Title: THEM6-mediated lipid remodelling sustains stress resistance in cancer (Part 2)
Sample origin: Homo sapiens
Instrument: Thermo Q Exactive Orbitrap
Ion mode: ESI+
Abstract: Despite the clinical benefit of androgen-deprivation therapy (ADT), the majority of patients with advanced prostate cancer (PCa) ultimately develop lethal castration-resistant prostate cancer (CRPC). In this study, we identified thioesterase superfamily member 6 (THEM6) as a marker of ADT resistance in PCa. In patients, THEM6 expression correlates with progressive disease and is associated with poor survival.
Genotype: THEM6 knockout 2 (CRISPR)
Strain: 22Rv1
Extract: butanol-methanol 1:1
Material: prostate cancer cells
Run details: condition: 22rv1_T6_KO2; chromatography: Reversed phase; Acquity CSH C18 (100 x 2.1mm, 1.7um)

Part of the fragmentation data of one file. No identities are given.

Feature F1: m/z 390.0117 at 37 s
- (62.0543 1)
- (104.1073 2)
- (129.8830 2)
- (185.9604 8)
- (206.0562 6)
- (207.0584 2)
- (218.8898 1)
- (254.9005 9)
- (264.0815 11)
- (304.8383 1)
- (322.0410 3)
- (390.0115 100)

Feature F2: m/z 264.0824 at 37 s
- (86.0965 1)
- (112.8958 3)
- (134.0190 24)
- (135.9772 2)
- (146.9819 4)
- (162.0139 1)
- (164.9305 2)
- (168.9639 7)
- (190.0091 2)
- (206.0555 22)
- (216.0609 7)
- (228.0377 10)
- (246.0713 22)
- (264.0820 100)

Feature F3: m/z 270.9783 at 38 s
- (135.0029 100)
- (186.9124 6)
- (202.8860 68)
- (220.8965 17)

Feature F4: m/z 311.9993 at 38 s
- (164.9304 11)
- (168.9637 19)
- (176.0085 8)
- (176.0292 6)
- (176.0430 11)
- (176.0658 41)
- (184.9379 91)
- (228.0373 29)
- (244.0113 100)
- (252.9253 6)
- (311.9982 5)

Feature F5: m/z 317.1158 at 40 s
- (112.8961 12)
- (168.9643 18)
- (180.9041 100)
- (196.8783 74)
- (202.8864 20)
- (227.0166 11)
- (228.0378 55)
- (260.7349 9)
- (270.8737 12)

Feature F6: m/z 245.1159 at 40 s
- (73.0927 1)
- (142.0325 5)
- (156.0093 1)
- (170.0276 1)
- (184.9385 5)
- (185.9416 3)
- (186.9123 8)
- (189.9124 1)
- (227.0863 2)
- (245.1160 100)

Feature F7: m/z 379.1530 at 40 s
- (80.0215 9)
- (100.1291 10)
- (244.0102 14)
- (292.9876 12)
- (340.1494 12)
- (379.1510 100)

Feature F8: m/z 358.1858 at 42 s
- (175.1189 8)
- (184.0735 100)

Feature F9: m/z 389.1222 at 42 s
- (104.1071 52)
- (146.9819 10)
- (206.0554 100)
- (389.1227 9)

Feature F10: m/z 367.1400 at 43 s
- (104.1071 55)
- (184.0735 100)
- (367.1392 9)

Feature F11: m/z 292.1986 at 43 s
- (118.0864 100)
- (175.1192 58)

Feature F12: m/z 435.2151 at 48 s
- (84.6308 2)
- (91.1940 2)
- (137.9486 2)
- (193.5034 3)
- (230.6212 3)
- (435.2149 100)

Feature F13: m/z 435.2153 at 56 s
- (61.0210 13)
- (104.0201 14)
- (167.8548 17)
- (240.2641 17)
- (435.2146 100)

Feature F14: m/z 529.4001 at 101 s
- (184.0735 100)

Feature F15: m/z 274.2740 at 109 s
- (91.3672 2)
- (99.7304 1)
- (274.2740 100)

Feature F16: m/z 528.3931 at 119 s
- (73.9215 6)
- (104.1072 90)
- (164.1879 8)
- (184.0732 100)
- (207.9718 6)
- (239.9537 7)
- (250.7297 7)
- (259.7597 7)
- (342.6721 7)
- (510.3849 12)
- (528.3943 28)

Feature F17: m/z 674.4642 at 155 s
- (81.1025 9)
- (267.1228 77)
- (323.1848 100)
- (379.2441 9)
- (415.1761 65)
- (433.1840 55)
- (471.2365 40)
- (489.2479 30)
- (527.3008 75)
- (545.3101 12)
- (583.0956 8)

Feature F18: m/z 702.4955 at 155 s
- (61.0891 70)
- (100.1025 65)
- (140.9880 61)
- (171.9576 72)
- (317.9937 70)
- (485.9143 100)
- (490.4687 83)

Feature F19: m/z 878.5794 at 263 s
- (86.9700 13)
- (114.8966 13)
- (119.0096 13)
- (415.1739 100)
- (471.2380 77)
- (527.2991 63)
- (563.2252 21)
- (581.2350 18)

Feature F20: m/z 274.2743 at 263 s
- (121.0485 1)
- (274.2741 100)

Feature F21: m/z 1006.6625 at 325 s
- (87.9053 9)
- (213.1755 10)
- (321.1334 39)
- (377.1950 42)
- (415.1750 81)
- (469.1848 24)
- (471.2379 46)
- (487.1996 73)
- (516.1003 12)
- (525.2479 22)
- (527.2972 20)
- (543.2574 47)
- (563.2299 40)
- (581.3111 23)
- (599.3197 66)
- (605.8411 12)
- (635.2502 100)
- (653.2549 82)
- (664.2672 12)
- (691.3057 22)
- (709.3242 16)
- (711.4443 15)
- (747.3664 14)

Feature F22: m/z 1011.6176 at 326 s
- (70.9478 2)
- (90.9596 2)
- (142.0787 2)
- (179.0387 2)
- (207.8121 2)
- (242.1837 2)
- (550.1852 3)
- (950.3609 3)
- (1011.6176 100)

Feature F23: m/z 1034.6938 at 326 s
- (554.3572 96)
- (580.0117 89)
- (746.2045 86)
- (766.0455 100)
- (827.5406 89)
- (933.9503 92)

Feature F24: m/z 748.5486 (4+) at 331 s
- (223.0905 10)
- (227.7680 12)
- (372.8868 12)
- (688.2073 14)
- (695.9110 15)
- (748.5466 100)

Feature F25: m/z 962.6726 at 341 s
- (93.0901 100)
- (101.0038 88)
- (114.9338 72)
- (212.0065 92)

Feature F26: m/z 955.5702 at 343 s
- (79.0260 9)
- (121.8316 11)
- (227.2264 11)
- (955.5767 100)

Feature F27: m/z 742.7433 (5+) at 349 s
- (301.0837 5)
- (495.5179 6)
- (528.7808 33)
- (546.7873 100)
- (644.7695 24)
- (1560.3190 8)
- (3406.8206 8)

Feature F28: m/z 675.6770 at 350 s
- (80.1028 6)
- (83.0856 9)
- (184.0741 52)
- (236.7377 10)
- (303.3037 11)
- (338.3414 100)
- (546.8141 7)

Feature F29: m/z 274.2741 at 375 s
- (195.0508 1)
- (274.2743 100)

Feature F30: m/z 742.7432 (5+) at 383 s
- (263.9686 6)
- (369.8672 6)
- (442.1934 6)
- (528.7761 54)
- (546.7885 100)
- (548.0029 7)
- (644.7661 28)
- (1267.5513 10)
- (2738.2874 9)
- (3678.7542 10)

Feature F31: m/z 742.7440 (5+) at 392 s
- (284.7427 6)
- (528.7766 45)
- (546.7887 100)
- (626.7559 10)
- (639.1448 7)
- (644.7704 30)
- (675.7369 8)
- (711.2583 7)
- (1141.8787 7)
- (1931.6051 9)
- (1993.4344 9)
- (2881.3167 12)

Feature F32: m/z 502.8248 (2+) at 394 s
- (88.1121 16)
- (91.3671 7)
- (164.9302 31)
- (266.8777 21)
- (284.8893 52)
- (306.8720 9)
- (368.8256 20)
- (386.8370 100)
- (404.8483 69)

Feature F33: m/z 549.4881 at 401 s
- (71.0858 14)
- (91.9386 16)
- (95.0857 19)
- (97.9204 14)
- (394.0180 18)
- (549.4861 100)

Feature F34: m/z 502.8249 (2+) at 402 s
- (88.1123 22)
- (164.9302 19)
- (266.8789 19)
- (284.8888 59)
- (306.8716 6)
- (368.8263 23)
- (386.8373 100)
- (404.8477 61)

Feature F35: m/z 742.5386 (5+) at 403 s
- (355.3599 8)
- (528.7783 55)
- (546.7905 100)
- (608.7455 10)
- (644.7739 13)
- (735.8589 9)
- (742.5413 47)
- (809.8958 9)
- (857.7418 9)
- (1321.7261 11)
- (2964.3176 12)

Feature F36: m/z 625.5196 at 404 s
- (79.0542 18)
- (95.0855 23)
- (250.8630 13)
- (339.2888 27)
- (435.2193 13)
- (508.2034 13)
- (523.6515 16)
- (625.5172 100)

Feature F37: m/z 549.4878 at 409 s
- (52.9351 8)
- (57.0702 12)
- (79.0817 11)
- (81.0700 12)
- (85.9951 10)
- (95.0859 18)
- (121.1008 11)
- (218.0239 10)
- (491.7077 12)
- (549.4884 100)

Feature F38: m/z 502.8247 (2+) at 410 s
- (88.1121 20)
- (91.3675 12)
- (164.9302 21)
- (266.8783 19)
- (284.8887 56)
- (306.8716 4)
- (368.8259 23)
- (386.8373 100)
- (404.8479 74)

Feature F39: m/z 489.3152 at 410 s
- (57.0701 1)
- (62.9063 2)
- (66.9493 2)
- (82.9870 2)
- (87.9450 2)
- (90.0282 2)
- (140.9519 2)
- (156.9268 2)
- (228.9112 2)
- (370.6893 2)
- (489.3146 100)

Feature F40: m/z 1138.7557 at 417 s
- (219.1746 6)
- (299.8084 5)
- (392.2734 4)
- (563.2278 100)
- (619.2904 57)
- (675.3564 56)
- (723.8772 5)
- (729.2856 30)
- (731.4146 73)
- (785.3460 9)
- (787.4783 27)
- (843.5374 15)
- (957.8058 5)

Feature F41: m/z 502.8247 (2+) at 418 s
- (88.1121 21)
- (164.9299 25)
- (266.8784 16)
- (284.8892 66)
- (306.8711 8)
- (368.8254 28)
- (386.8372 100)
- (404.8475 72)

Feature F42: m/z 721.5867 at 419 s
- (91.3672 5)
- (184.0734 100)

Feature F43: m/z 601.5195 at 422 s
- (67.0548 21)
- (81.0700 21)
- (89.0597 19)
- (95.0855 35)
- (133.0859 28)
- (247.8612 20)
- (404.8441 32)
- (601.5172 100)

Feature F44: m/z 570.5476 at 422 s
- (67.0547 11)
- (87.9418 8)
- (89.9365 8)
- (95.0862 8)
- (133.0857 15)
- (570.5504 100)

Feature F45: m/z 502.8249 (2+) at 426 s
- (88.1123 36)
- (91.3748 14)
- (164.9301 26)
- (266.8777 32)
- (284.8885 68)
- (306.8713 14)
- (368.8267 23)
- (386.8375 100)
- (404.8479 77)
- (546.8777 5)

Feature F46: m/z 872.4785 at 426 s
- (80.9927 10)
- (86.0966 17)
- (143.0007 11)
- (146.9822 26)
- (149.9923 13)
- (324.0184 15)
- (337.8990 11)
- (549.9689 13)
- (569.4529 64)
- (592.5578 12)
- (693.4427 58)
- (752.5253 100)

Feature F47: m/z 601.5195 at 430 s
- (60.0561 8)
- (81.0699 27)
- (89.0599 19)
- (93.0700 18)
- (95.0854 24)
- (109.1016 15)
- (133.0867 23)
- (235.7710 13)
- (339.2915 18)
- (386.8359 18)
- (404.8455 25)
- (460.4539 11)
- (463.5166 13)
- (601.5192 100)

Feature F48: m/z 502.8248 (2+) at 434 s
- (88.1123 23)
- (164.9299 20)
- (266.8778 25)
- (284.8892 54)
- (306.8709 6)
- (368.8258 26)
- (386.8373 100)
- (404.8472 70)
- (546.1571 4)

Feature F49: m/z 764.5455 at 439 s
- (184.0737 10)
- (195.0033 100)
- (570.5453 14)
- (592.5284 7)
- (623.5059 13)
- (764.5372 8)

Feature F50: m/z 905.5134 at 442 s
- (62.9253 4)
- (65.9852 4)
- (161.1779 5)
- (218.9324 5)
- (235.1822 5)
- (260.1097 4)
- (263.1549 5)
- (286.9908 100)
- (315.6794 5)
- (402.0229 6)
- (872.1684 7)
- (905.5237 41)

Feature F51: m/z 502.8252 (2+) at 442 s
- (88.1122 29)
- (89.1153 4)
- (91.3745 8)
- (102.8641 4)
- (164.9306 26)
- (266.8785 19)
- (284.8892 48)
- (298.0049 4)
- (306.8713 9)
- (368.8268 21)
- (386.8375 100)
- (404.8487 77)
